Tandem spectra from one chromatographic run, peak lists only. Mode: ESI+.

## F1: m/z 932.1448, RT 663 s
++++, over 70% | 932.145
+++, 30 to 70% | 929.167, 930.165, 929.669, 117.086, 215.142
++, 10 to 30% | 244.164, 505.335, 737.502, 273.186

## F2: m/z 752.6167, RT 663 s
++++, over 70% | 227.197
+++, 30 to 70% | 752.611
++, 10 to 30% | 228.194
+, up to 10% | 283.260, 749.561, 127.149, 749.613, 311.299, 411.356, 203.177

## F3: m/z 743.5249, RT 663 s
++++, over 70% | 309.276
+++, 30 to 70% | 741.574, 741.533, 175.131
++, 10 to 30% | 233.176, 157.118, 562.515, 544.499, 310.283, 447.288

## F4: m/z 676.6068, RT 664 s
++++, over 70% | 283.261, 365.134
++, 10 to 30% | 337.103, 284.265
+, up to 10% | 307.262, 366.137, 338.107, 308.264, 674.508, 673.463

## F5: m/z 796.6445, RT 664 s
++++, over 70% | 227.199
++, 10 to 30% | 796.635, 228.198, 233.171, 175.129, 117.087
+, up to 10% | 679.474, 186.121, 247.203, 312.296

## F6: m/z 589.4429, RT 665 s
++++, over 70% | 305.170
+++, 30 to 70% | 589.436, 283.261
++, 10 to 30% | 587.432, 306.172, 284.263, 303.155, 275.125, 587.542, 302.170

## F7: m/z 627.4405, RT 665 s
++++, over 70% | 175.129, 447.291, 117.087, 505.333, 389.250
+++, 30 to 70% | 233.174, 563.373, 186.120, 621.416, 438.284

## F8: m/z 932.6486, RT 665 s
++++, over 70% | 929.665, 932.647, 929.163, 930.167
+++, 30 to 70% | 621.414, 737.501, 273.184, 331.227
++, 10 to 30% | 930.669, 679.461

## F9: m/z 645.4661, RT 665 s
++++, over 70% | 645.464
++, 10 to 30% | 643.444
+, up to 10% | 333.167, 233.072, 95.084, 211.062, 361.224, 609.482, 621.447, 359.184

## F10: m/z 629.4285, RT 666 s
++++, over 70% | 283.261
++, 10 to 30% | 629.432, 447.292, 505.333, 389.254, 409.261, 563.374
+, up to 10% | 621.422, 380.238, 307.261

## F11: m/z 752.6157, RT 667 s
++++, over 70% | 227.197
+++, 30 to 70% | 752.606
++, 10 to 30% | 228.202, 177.112
+, up to 10% | 311.287, 749.552, 749.597, 750.576, 309.278, 491.363

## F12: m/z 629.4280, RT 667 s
++++, over 70% | 283.260
++, 10 to 30% | 629.428, 563.376, 621.420, 505.339, 389.249, 447.288, 409.266
+, up to 10% | 307.258, 117.088

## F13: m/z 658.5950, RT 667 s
++++, over 70% | 309.275
++, 10 to 30% | 311.288, 310.281
+, up to 10% | 283.261, 225.073, 655.506, 345.204, 401.226, 307.261, 251.119

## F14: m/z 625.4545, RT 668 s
++++, over 70% | 175.130, 447.291, 623.519, 623.466, 233.173, 505.338, 621.418, 389.251, 117.087
+++, 30 to 70% | 563.374

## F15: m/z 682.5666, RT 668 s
++++, over 70% | 682.565, 365.135
+++, 30 to 70% | 337.102, 366.137
++, 10 to 30% | 679.541, 338.105, 680.553
+, up to 10% | 367.143, 399.214, 283.258

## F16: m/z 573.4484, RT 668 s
++++, over 70% | 261.143
++, 10 to 30% | 411.359, 573.448, 262.147
+, up to 10% | 289.174, 412.369, 337.105, 283.262, 261.100, 157.098

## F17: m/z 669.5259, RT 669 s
++++, over 70% | 669.530
++, 10 to 30% | 365.134, 325.195, 323.255, 666.535, 666.570, 667.558, 226.949
+, up to 10% | 667.491, 371.207

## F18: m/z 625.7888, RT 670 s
++++, over 70% | 447.293, 623.525, 117.086, 505.332, 233.172
+++, 30 to 70% | 389.253, 621.423, 563.380, 291.212, 186.122

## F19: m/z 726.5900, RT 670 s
++++, over 70% | 262.250, 726.595
+++, 30 to 70% | 723.570
++, 10 to 30% | 546.523, 280.261, 724.581, 263.254, 528.509
+, up to 10% | 529.520, 708.581

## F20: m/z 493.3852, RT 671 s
++++, over 70% | 493.386, 381.260
+++, 30 to 70% | 269.135
++, 10 to 30% | 382.263
+, up to 10% | 270.136, 289.165, 114.086, 243.200, 218.176, 452.408

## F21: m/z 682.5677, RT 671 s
++++, over 70% | 682.564, 365.135
+++, 30 to 70% | 337.103
++, 10 to 30% | 366.138, 338.106, 679.544, 401.227, 680.552
+, up to 10% | 367.141, 361.241

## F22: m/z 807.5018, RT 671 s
++++, over 70% | 493.385
++, 10 to 30% | 337.103, 494.386, 283.258
+, up to 10% | 495.397, 309.275, 338.109, 804.556, 307.261, 805.578

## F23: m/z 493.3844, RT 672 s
++++, over 70% | 381.259, 493.385
++, 10 to 30% | 269.134, 382.265
+, up to 10% | 384.267, 223.132, 133.082, 199.000, 89.019, 491.454

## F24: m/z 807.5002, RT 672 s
++++, over 70% | 493.385
++, 10 to 30% | 494.387, 337.103
+, up to 10% | 283.259, 338.106, 381.259, 271.260, 309.276, 805.683, 803.566

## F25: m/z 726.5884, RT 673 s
++++, over 70% | 726.591
+++, 30 to 70% | 262.250
++, 10 to 30% | 724.575, 723.563, 546.519
+, up to 10% | 250.254, 263.261, 280.260, 397.389, 284.273

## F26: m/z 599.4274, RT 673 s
++++, over 70% | 315.155
+++, 30 to 70% | 599.427
++, 10 to 30% | 316.158
+, up to 10% | 283.258, 596.516, 317.158, 343.220, 337.103, 90.972, 319.191

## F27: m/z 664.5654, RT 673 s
++++, over 70% | 227.197
++, 10 to 30% | 662.463, 661.463, 228.199, 311.292
+, up to 10% | 365.132, 325.194, 255.233, 225.081, 301.217

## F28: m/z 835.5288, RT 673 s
++++, over 70% | 493.386
+++, 30 to 70% | 365.133, 494.390
++, 10 to 30% | 309.277, 366.131
+, up to 10% | 833.705, 832.629, 549.413, 832.678, 832.582

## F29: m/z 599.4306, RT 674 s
++++, over 70% | 315.154
+++, 30 to 70% | 599.428, 343.220
++, 10 to 30% | 597.502, 365.135, 596.525, 317.168, 319.211
+, up to 10% | 311.297, 344.227

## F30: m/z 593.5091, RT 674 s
++++, over 70% | 593.510
++, 10 to 30% | 591.491, 180.986, 183.097
+, up to 10% | 591.452, 229.098, 591.609, 293.173, 170.102, 123.080

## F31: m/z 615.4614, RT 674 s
++++, over 70% | 317.171, 283.263
+++, 30 to 70% | 615.458, 389.167, 613.432
++, 10 to 30% | 301.137, 311.290, 318.180, 284.262, 309.282

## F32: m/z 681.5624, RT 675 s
++++, over 70% | 365.134, 681.562
+++, 30 to 70% | 337.104
++, 10 to 30% | 366.136, 679.546
+, up to 10% | 338.106, 401.229, 284.265, 367.139, 678.535

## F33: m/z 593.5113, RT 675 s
++++, over 70% | 593.511
++, 10 to 30% | 591.496, 590.449
+, up to 10% | 183.096, 338.102, 147.075, 194.091, 277.182, 293.174, 337.108

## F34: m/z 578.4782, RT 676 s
++++, over 70% | 337.097, 578.478, 321.238
+++, 30 to 70% | 277.178, 443.342, 135.111, 337.360, 164.112, 87.975, 299.194

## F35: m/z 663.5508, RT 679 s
++++, over 70% | 663.550
+++, 30 to 70% | 227.196
++, 10 to 30% | 311.289, 309.275
+, up to 10% | 310.277, 228.198, 325.197, 229.205, 183.206, 249.142

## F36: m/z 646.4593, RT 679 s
++++, over 70% | 337.102
+++, 30 to 70% | 309.279, 505.341
++, 10 to 30% | 117.085, 643.492, 175.129, 233.171, 561.351, 644.451, 644.487

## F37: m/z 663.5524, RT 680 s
++++, over 70% | 663.554
+++, 30 to 70% | 227.197
++, 10 to 30% | 311.289
+, up to 10% | 228.198, 661.499, 310.282, 309.276, 660.504, 189.161, 133.079

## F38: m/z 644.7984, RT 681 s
++++, over 70% | 447.287
+++, 30 to 70% | 621.422, 389.248, 115.072, 642.483, 505.331, 313.194, 175.133, 186.119, 117.085

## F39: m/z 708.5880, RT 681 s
++++, over 70% | 365.135
+++, 30 to 70% | 227.197
++, 10 to 30% | 366.139
+, up to 10% | 228.199, 705.520, 311.292, 706.523, 337.106, 149.098, 233.161

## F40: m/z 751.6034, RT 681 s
++++, over 70% | 751.604
+++, 30 to 70% | 227.198
++, 10 to 30% | 311.291, 748.578, 310.281
+, up to 10% | 749.600, 173.151, 309.280, 313.298, 749.563

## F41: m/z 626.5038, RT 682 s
++++, over 70% | 626.499
+++, 30 to 70% | 317.170, 624.529
++, 10 to 30% | 183.098, 315.159, 195.102, 259.166, 448.299, 623.456, 343.179

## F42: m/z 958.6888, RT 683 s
++++, over 70% | 958.689
+++, 30 to 70% | 175.131, 117.086
++, 10 to 30% | 157.120, 115.073, 737.510, 503.315, 233.171, 955.693, 957.176

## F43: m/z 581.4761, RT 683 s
++++, over 70% | 581.474
++, 10 to 30% | 579.497
+, up to 10% | 227.198, 299.158, 323.255, 338.103, 133.100, 579.447, 297.147, 457.404

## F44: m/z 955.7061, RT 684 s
++++, over 70% | 233.172, 157.120, 175.132, 955.703
+++, 30 to 70% | 244.164, 680.451, 349.253, 953.726, 270.707, 115.074

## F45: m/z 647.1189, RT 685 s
++++, over 70% | 337.103
++, 10 to 30% | 447.291, 175.130, 117.086, 645.466, 505.336, 389.249, 621.415
+, up to 10% | 233.171, 467.305

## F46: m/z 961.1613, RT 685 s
++++, over 70% | 961.165, 958.180
+++, 30 to 70% | 959.190, 958.674, 159.136
++, 10 to 30% | 117.088, 244.167, 563.385, 235.197, 679.456

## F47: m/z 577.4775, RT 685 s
++++, over 70% | 577.476, 227.197
+++, 30 to 70% | 575.466
++, 10 to 30% | 319.220, 337.105, 321.233, 228.200, 365.131
+, up to 10% | 320.221, 322.237

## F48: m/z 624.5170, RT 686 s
++++, over 70% | 195.100, 167.103, 227.199, 183.099, 343.218
+++, 30 to 70% | 621.531, 213.108, 228.204, 165.086, 277.177

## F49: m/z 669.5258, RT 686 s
++++, over 70% | 669.526, 599.464
++, 10 to 30% | 600.458, 365.135, 666.563, 343.221, 325.197, 667.534, 383.213, 228.206

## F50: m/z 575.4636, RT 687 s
++++, over 70% | 575.463, 227.196, 319.222
++, 10 to 30% | 337.102, 321.236, 320.226, 365.133, 228.208
+, up to 10% | 573.447, 261.109

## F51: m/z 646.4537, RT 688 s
++++, over 70% | 337.103, 447.295, 117.088, 233.174, 505.333, 621.415
+++, 30 to 70% | 175.128, 389.251, 157.118, 563.373

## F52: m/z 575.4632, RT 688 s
++++, over 70% | 227.198
+++, 30 to 70% | 575.464
++, 10 to 30% | 319.220, 337.104, 261.107, 228.199, 463.305
+, up to 10% | 573.470, 573.412, 291.197

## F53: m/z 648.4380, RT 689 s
++++, over 70% | 337.103
++, 10 to 30% | 648.440
+, up to 10% | 338.107, 505.333, 447.291, 467.307, 563.378, 621.415, 117.087, 389.250

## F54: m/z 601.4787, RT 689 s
++++, over 70% | 601.478, 319.188
+++, 30 to 70% | 365.133
++, 10 to 30% | 343.220, 320.192, 317.171, 599.467, 321.234, 344.222, 323.255

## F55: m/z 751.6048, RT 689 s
++++, over 70% | 751.600
++, 10 to 30% | 310.281, 309.275, 269.247, 749.565, 311.295, 227.200, 411.289, 748.612, 464.354

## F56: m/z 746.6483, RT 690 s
++++, over 70% | 309.276
++, 10 to 30% | 310.275, 743.548, 264.263, 677.584, 676.586, 744.549, 311.295, 678.582, 438.275

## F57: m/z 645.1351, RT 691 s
++++, over 70% | 505.332, 117.087, 447.289, 563.376, 175.130, 621.417, 233.170
+++, 30 to 70% | 389.249, 186.119, 157.119

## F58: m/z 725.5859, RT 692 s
++++, over 70% | 725.590
++, 10 to 30% | 723.580, 723.552, 411.357, 284.264
+, up to 10% | 359.226, 113.098, 722.512, 724.004, 255.168

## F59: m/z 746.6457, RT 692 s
++++, over 70% | 309.276
+++, 30 to 70% | 743.558
++, 10 to 30% | 311.291, 264.271, 310.286, 677.589, 676.585, 744.519, 744.583, 744.837

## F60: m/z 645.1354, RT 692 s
++++, over 70% | 505.335, 233.173, 175.129, 447.292
+++, 30 to 70% | 563.378, 117.087, 621.416, 389.247, 157.118, 186.121

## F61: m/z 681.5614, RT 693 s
++++, over 70% | 365.133
+++, 30 to 70% | 681.560, 337.103
++, 10 to 30% | 366.137
+, up to 10% | 338.106, 283.264, 367.142, 679.549, 284.264, 285.263

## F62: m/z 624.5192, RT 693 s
++++, over 70% | 167.103
+++, 30 to 70% | 195.098, 228.200, 277.180, 165.087, 315.151, 149.091, 343.223, 621.542, 259.171

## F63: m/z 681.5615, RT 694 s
++++, over 70% | 365.134
+++, 30 to 70% | 681.563, 337.104
++, 10 to 30% | 366.138, 338.108
+, up to 10% | 284.266, 367.140, 283.263, 339.110, 679.556

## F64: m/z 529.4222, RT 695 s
++++, over 70% | 227.197
++, 10 to 30% | 527.411, 217.114, 88.067
+, up to 10% | 226.943, 335.325, 171.993, 244.142, 162.995, 337.100

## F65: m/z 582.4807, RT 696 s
++++, over 70% | 582.476
++, 10 to 30% | 411.364, 337.103, 579.495, 580.487, 79.053
+, up to 10% | 267.152, 412.363, 251.243, 301.178

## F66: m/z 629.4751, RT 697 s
++++, over 70% | 283.262
+++, 30 to 70% | 317.169
++, 10 to 30% | 629.473, 318.177
+, up to 10% | 626.500, 284.268, 315.155, 319.181, 558.492, 627.496

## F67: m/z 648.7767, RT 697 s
++++, over 70% | 337.103
++, 10 to 30% | 338.108
+, up to 10% | 648.775, 447.294, 409.269, 621.420, 389.257, 505.331, 563.381, 186.120

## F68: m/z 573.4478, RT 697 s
++++, over 70% | 227.199
+++, 30 to 70% | 261.146, 283.262
++, 10 to 30% | 291.186, 261.111, 319.221, 365.134
+, up to 10% | 337.107, 321.240, 262.148

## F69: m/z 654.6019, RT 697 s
++++, over 70% | 337.103
+++, 30 to 70% | 338.106
++, 10 to 30% | 309.275, 339.107
+, up to 10% | 652.566, 651.541, 298.274, 636.587, 151.116, 181.117

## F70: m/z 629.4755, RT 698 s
++++, over 70% | 317.170, 283.261
++, 10 to 30% | 629.473, 318.177
+, up to 10% | 626.503, 284.265, 627.502, 345.207, 627.475, 319.178

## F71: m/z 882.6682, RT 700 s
++++, over 70% | 882.661
++, 10 to 30% | 879.702, 311.290, 880.653, 167.104
+, up to 10% | 153.085, 517.392, 177.109, 365.131, 301.213

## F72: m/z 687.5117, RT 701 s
++++, over 70% | 401.228
+++, 30 to 70% | 685.497, 402.232
++, 10 to 30% | 687.514
+, up to 10% | 403.240, 283.261, 375.246, 684.554, 619.462, 297.264

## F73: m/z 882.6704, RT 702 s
++++, over 70% | 882.668
+++, 30 to 70% | 311.289
++, 10 to 30% | 879.629, 879.708, 175.146, 100.109, 880.723, 878.681, 881.087, 250.123

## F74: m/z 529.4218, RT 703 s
++++, over 70% | 529.423, 227.198
++, 10 to 30% | 226.955
+, up to 10% | 163.153, 117.085, 105.003, 189.045, 283.263, 371.255, 337.154

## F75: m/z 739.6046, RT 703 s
++++, over 70% | 739.598
++, 10 to 30% | 283.261, 297.277, 485.280, 737.622, 284.261, 412.382, 262.248, 457.296, 411.362

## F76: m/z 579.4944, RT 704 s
++++, over 70% | 579.495
+++, 30 to 70% | 227.198
++, 10 to 30% | 577.429, 267.152
+, up to 10% | 267.112, 577.474, 576.470, 216.927, 165.089, 255.162

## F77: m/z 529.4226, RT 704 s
++++, over 70% | 227.196
+++, 30 to 70% | 529.422
+, up to 10% | 527.291, 158.960, 280.997, 220.135, 150.133, 209.021, 513.370, 245.149

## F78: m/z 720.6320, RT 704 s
++++, over 70% | 283.260
+++, 30 to 70% | 284.264
++, 10 to 30% | 718.581
+, up to 10% | 717.604, 718.535, 177.115, 379.246, 255.226, 325.274, 411.374

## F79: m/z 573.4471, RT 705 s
++++, over 70% | 283.261
+++, 30 to 70% | 573.447, 227.196, 233.114
++, 10 to 30% | 291.194, 255.225, 337.105, 234.116, 261.106, 263.168

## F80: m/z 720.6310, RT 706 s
++++, over 70% | 283.262
++, 10 to 30% | 157.118, 284.264, 199.127, 121.096, 255.228, 717.524
+, up to 10% | 183.096, 297.271, 325.276

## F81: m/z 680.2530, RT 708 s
++++, over 70% | 365.134
+++, 30 to 70% | 337.103
++, 10 to 30% | 366.138, 338.107
+, up to 10% | 283.261, 367.142, 284.261, 243.096, 678.590, 677.559

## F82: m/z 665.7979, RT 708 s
++++, over 70% | 663.551
++, 10 to 30% | 233.173
+, up to 10% | 621.420, 117.086, 213.158, 365.134, 563.376, 366.141, 447.297, 663.437

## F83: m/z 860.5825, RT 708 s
++++, over 70% | 792.592
+++, 30 to 70% | 793.614
++, 10 to 30% | 858.668, 793.552, 794.604, 857.685, 425.372, 563.370
+, up to 10% | 117.087, 447.364

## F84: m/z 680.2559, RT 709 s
++++, over 70% | 365.135
+++, 30 to 70% | 337.104
++, 10 to 30% | 366.138, 283.262
+, up to 10% | 338.110, 367.140, 284.266, 677.572, 677.494, 243.100

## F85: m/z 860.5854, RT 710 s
++++, over 70% | 792.598
+++, 30 to 70% | 793.604
++, 10 to 30% | 794.599, 117.085, 337.110
+, up to 10% | 857.600, 621.427, 505.348, 305.870, 109.095

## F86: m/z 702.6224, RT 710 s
++++, over 70% | 309.278
+++, 30 to 70% | 365.134, 311.293
++, 10 to 30% | 310.280, 699.520
+, up to 10% | 401.229, 682.641, 700.534, 199.129, 312.296

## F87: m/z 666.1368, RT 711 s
++++, over 70% | 663.554
+++, 30 to 70% | 664.563, 175.130
++, 10 to 30% | 447.289, 389.252, 233.172, 563.376, 505.337, 365.138
+, up to 10% | 621.408

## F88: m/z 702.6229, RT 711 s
++++, over 70% | 309.277
+++, 30 to 70% | 311.291, 310.279
++, 10 to 30% | 365.134
+, up to 10% | 133.084, 700.569, 700.517, 226.950, 312.306, 699.535

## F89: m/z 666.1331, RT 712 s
++++, over 70% | 663.553, 664.553
++, 10 to 30% | 233.174, 447.290, 389.252, 117.086, 505.328, 175.125, 621.412, 380.254

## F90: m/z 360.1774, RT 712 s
++++, over 70% | 105.029
+++, 30 to 70% | 163.071
++, 10 to 30% | 164.079
+, up to 10% | 90.972, 77.033, 233.077, 268.309, 91.050, 106.031, 120.048

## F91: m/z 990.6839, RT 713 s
++++, over 70% | 987.714, 988.215
+++, 30 to 70% | 990.675, 175.129, 988.700, 987.206
++, 10 to 30% | 273.179, 989.180, 986.729, 291.214

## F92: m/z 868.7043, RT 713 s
++++, over 70% | 255.229
+++, 30 to 70% | 866.664
++, 10 to 30% | 865.694, 256.229, 866.590, 237.078
+, up to 10% | 528.334, 430.920, 581.403, 207.147

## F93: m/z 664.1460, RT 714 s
++++, over 70% | 447.287, 175.129
+++, 30 to 70% | 621.418, 117.086, 505.338, 157.118, 389.249, 291.216, 115.072, 311.291

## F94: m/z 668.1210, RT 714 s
++++, over 70% | 665.565, 668.130, 666.567
+++, 30 to 70% | 563.372, 505.330, 325.193, 664.569
++, 10 to 30% | 447.292, 438.286, 365.138

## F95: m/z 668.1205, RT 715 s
++++, over 70% | 665.564, 447.285
+++, 30 to 70% | 505.336, 389.253, 621.415, 668.122, 233.173, 664.562, 666.579, 409.261

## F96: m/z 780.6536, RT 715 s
++++, over 70% | 255.228
++, 10 to 30% | 283.262, 297.274, 133.081, 777.581
+, up to 10% | 284.265, 778.621, 175.129, 445.297, 340.338

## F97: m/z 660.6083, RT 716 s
++++, over 70% | 309.276
++, 10 to 30% | 311.294, 310.281, 175.131
+, up to 10% | 447.289, 563.375, 505.333, 389.248, 117.087, 317.212

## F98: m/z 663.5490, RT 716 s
++++, over 70% | 663.551
+++, 30 to 70% | 175.129
++, 10 to 30% | 311.292, 117.087, 447.293, 233.172, 563.370, 505.332, 389.250, 621.417

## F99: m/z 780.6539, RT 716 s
++++, over 70% | 255.227
++, 10 to 30% | 780.651, 256.234, 283.261, 299.264, 207.132, 643.471
+, up to 10% | 443.272, 336.225, 409.775

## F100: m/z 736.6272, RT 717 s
++++, over 70% | 255.227
++, 10 to 30% | 283.256, 297.277, 734.592, 256.231, 226.951, 734.650
+, up to 10% | 733.551, 177.110, 733.605

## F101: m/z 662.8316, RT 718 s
++++, over 70% | 175.131, 233.171
+++, 30 to 70% | 389.248, 311.291, 621.417, 117.087, 505.337, 447.296, 186.120, 310.283

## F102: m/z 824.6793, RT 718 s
++++, over 70% | 255.229
++, 10 to 30% | 824.673, 283.262, 297.277, 821.662, 822.251
+, up to 10% | 315.284, 127.151, 822.200, 822.691

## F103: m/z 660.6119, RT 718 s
++++, over 70% | 309.276
+++, 30 to 70% | 311.287
++, 10 to 30% | 563.371, 447.286, 310.283, 312.300, 175.128, 117.086, 233.169, 389.248

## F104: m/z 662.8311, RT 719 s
++++, over 70% | 233.172, 311.293, 447.296, 175.131
+++, 30 to 70% | 389.249, 505.338, 117.086, 157.119, 563.373, 244.162

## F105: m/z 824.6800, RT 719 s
++++, over 70% | 255.232
++, 10 to 30% | 824.684, 822.679, 365.140, 256.230, 310.265, 190.157, 496.320, 484.854
+, up to 10% | 297.271

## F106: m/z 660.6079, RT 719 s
++++, over 70% | 309.276
++, 10 to 30% | 310.280, 311.297, 505.333, 175.133, 447.291, 563.386, 233.173, 621.422, 115.071

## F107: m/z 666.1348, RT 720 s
++++, over 70% | 663.554
+++, 30 to 70% | 664.553, 175.129, 447.291, 505.332, 233.173, 117.087, 563.375, 389.250, 621.417

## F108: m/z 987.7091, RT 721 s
++++, over 70% | 987.711
+++, 30 to 70% | 985.236, 233.174, 985.717, 175.130
++, 10 to 30% | 99.075, 984.722, 244.161, 117.087, 157.120

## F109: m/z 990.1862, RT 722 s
++++, over 70% | 990.192
+++, 30 to 70% | 987.705, 987.207, 988.211, 215.139
++, 10 to 30% | 117.089, 175.129, 115.069, 563.373, 233.174

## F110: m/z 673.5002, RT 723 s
++++, over 70% | 283.260
+++, 30 to 70% | 673.500
++, 10 to 30% | 284.262, 671.480, 365.141, 243.208
+, up to 10% | 203.175, 97.099, 343.147, 529.413

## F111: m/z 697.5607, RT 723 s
++++, over 70% | 697.557, 695.581
++, 10 to 30% | 283.258
+, up to 10% | 262.254, 695.462, 660.947, 384.328, 185.131, 309.275, 679.445

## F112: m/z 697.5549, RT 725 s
++++, over 70% | 697.559, 695.582
++, 10 to 30% | 337.099, 631.464
+, up to 10% | 413.266, 191.175, 441.315, 155.103, 221.198, 281.268

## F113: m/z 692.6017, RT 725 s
++++, over 70% | 255.228
+++, 30 to 70% | 283.261
++, 10 to 30% | 297.276, 256.235, 284.264
+, up to 10% | 312.295, 667.787, 337.101, 438.342, 209.112

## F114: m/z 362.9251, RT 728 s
++++, over 70% | 105.029
+++, 30 to 70% | 163.071, 243.094, 164.078
++, 10 to 30% | 106.030, 158.964
+, up to 10% | 165.075, 166.088, 63.947, 187.073

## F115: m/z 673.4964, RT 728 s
++++, over 70% | 283.261
++, 10 to 30% | 309.280, 389.237, 603.510, 671.498, 284.262, 333.159, 158.954
+, up to 10% | 281.140, 212.140

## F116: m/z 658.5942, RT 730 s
++++, over 70% | 309.277
+++, 30 to 70% | 310.280, 311.296
+, up to 10% | 175.127, 283.265, 373.238, 361.230, 337.111, 658.586, 312.294

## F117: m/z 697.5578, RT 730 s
++++, over 70% | 697.559
+++, 30 to 70% | 695.586
++, 10 to 30% | 631.464, 695.532, 632.472, 226.942
+, up to 10% | 177.109, 201.159, 120.083, 235.128

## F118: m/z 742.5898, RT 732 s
++++, over 70% | 739.610
+++, 30 to 70% | 740.601
++, 10 to 30% | 284.267, 283.267, 421.350, 177.091, 175.144, 206.163, 218.192, 241.187

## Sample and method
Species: Homo sapiens
MS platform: maXis
Study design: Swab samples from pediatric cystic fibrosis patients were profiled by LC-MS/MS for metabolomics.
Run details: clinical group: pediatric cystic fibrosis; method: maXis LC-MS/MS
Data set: Pediatric CF samples
Tags: Cystic fibrosis, pediatric
